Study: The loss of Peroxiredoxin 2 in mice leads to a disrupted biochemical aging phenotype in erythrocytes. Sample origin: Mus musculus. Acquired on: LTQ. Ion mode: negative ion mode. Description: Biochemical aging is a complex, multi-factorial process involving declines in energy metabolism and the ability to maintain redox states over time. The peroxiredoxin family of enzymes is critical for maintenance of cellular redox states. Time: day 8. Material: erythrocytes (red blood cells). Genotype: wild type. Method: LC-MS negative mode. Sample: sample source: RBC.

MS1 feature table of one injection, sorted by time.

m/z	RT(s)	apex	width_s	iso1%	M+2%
522.7	393	1.1e3	3	-	-
490.2	393	1.7e3	3	-	-
426.6	393	1.2e3	2	-	-
304.3	393	1.0e3	5	-	-
425.7	393	1.0e3	3	-	-
474.8	393	9.5e2	3	-	-
309.4	394	1.5e3	2	-	-
236.2	394	1.2e3	8	-	-
323.8	394	9.8e2	4	-	-
250.3	394	2.5e3	3	-	-
327.0	394	1.9e3	16	-	-
266.4	394	1.9e3	8	-	-
547.2	395	1.0e3	1	-	-
332.7	395	1.5e3	2	-	-
343.1	395	9.7e2	7	-	-
573.5	395	9.7e2	4	-	-
329.7	396	1.7e3	4	-	-
366.6	396	1.3e3	2	-	-
313.3	396	1.2e3	4	-	-
394.2	396	1.0e3	3	-	-
216.1	396	1.0e3	4	-	-
406.8	397	1.0e3	2	-	-
287.3	397	2.8e3	14	-	-
285.4	397	2.2e3	4	-	-
314.4	397	2.0e3	3	-	-
326.2	397	1.3e3	5	-	-
272.3	397	1.2e3	12	-	-
111.2	397	2.3e3	5	-	-
329.3	397	1.7e3	2	-	-
224.1	397	1.5e3	12	-	-
666.9	397	1.1e3	2	-	-
339.3	397	9.9e2	3	-	-
267.1	398	2.4e3	12	-	-
315.0	398	2.4e3	6	-	-
206.0	398	1.7e3	4	-	-
378.2	398	1.3e3	4	-	-
374.8	398	9.6e2	2	-	-
363.7	398	3.2e3	3	-	-
244.3	398	2.7e3	19	-	-
272.7	398	2.2e3	4	-	-
338.5	398	2.0e3	9	-	-
328.0	398	9.6e2	4	-	-
294.2	399	1.1e3	3	-	-
324.7	399	1.0e3	4	-	-
301.1	400	2.2e3	9	-	-
206.3	400	2.0e3	9	-	-
237.0	400	1.7e3	2	-	-
242.3	400	2.1e3	4	-	-
302.3	400	1.7e3	9	-	-
372.6	400	1.5e3	6	-	-
373.4	400	1.2e3	8	-	-
474.9	400	1.1e3	2	-	-
349.1	400	1.0e3	6	-	-
311.2	401	1.7e3	6	-	-
288.1	401	1.9e3	9	-	-
328.8	401	1.6e3	4	-	-
265.1	401	1.3e3	9	-	-
460.8	401	1.0e3	6	39	-
340.6	402	1.1e3	3	-	-
234.1	402	1.1e3	6	-	-
295.2	402	1.6e3	10	-	-
272.7	403	2.2e3	9	-	-
258.4	403	2.0e3	4	-	-
218.2	403	1.7e3	8	-	-
325.0	403	1.2e3	8	-	-
237.1	404	1.3e3	3	-	-
248.4	405	1.0e3	7	-	-
351.2	405	2.7e3	19	28	-
222.2	405	1.6e3	6	-	-
309.2	405	1.1e3	5	-	-
262.3	406	1.0e3	7	-	-
216.2	406	1.5e3	7	-	-
206.1	406	1.1e3	6	-	-
314.2	407	1.6e3	10	-	-
315.1	407	1.3e3	5	-	-
310.8	407	1.1e3	3	-	-
374.6	407	1.1e3	4	-	-
238.1	408	1.2e3	5	-	-
326.6	408	1.2e3	3	-	-
237.2	408	1.1e3	9	-	-
338.7	408	1.3e3	5	-	-
265.2	408	1.1e3	5	-	-
340.9	408	1.0e3	7	-	-
337.5	408	9.7e2	1	-	-
350.6	409	1.9e3	3	-	-
235.1	409	1.5e3	10	-	-
329.2	409	1.0e3	5	-	-
324.7	409	1.3e3	3	-	-
274.0	410	1.5e3	11	-	-
264.3	410	1.2e3	6	-	-
313.2	410	1.1e3	9	-	-
311.1	410	1.2e3	3	-	-
236.2	410	1.1e3	10	-	-
327.6	411	1.5e3	3	-	-
266.2	411	1.5e3	7	-	-
379.5	411	1.4e3	6	-	-
363.5	411	1.0e3	4	-	-
293.1	412	1.3e3	2	-	-
432.9	412	9.9e2	5	-	-
212.2	412	3.4e3	7	-	-
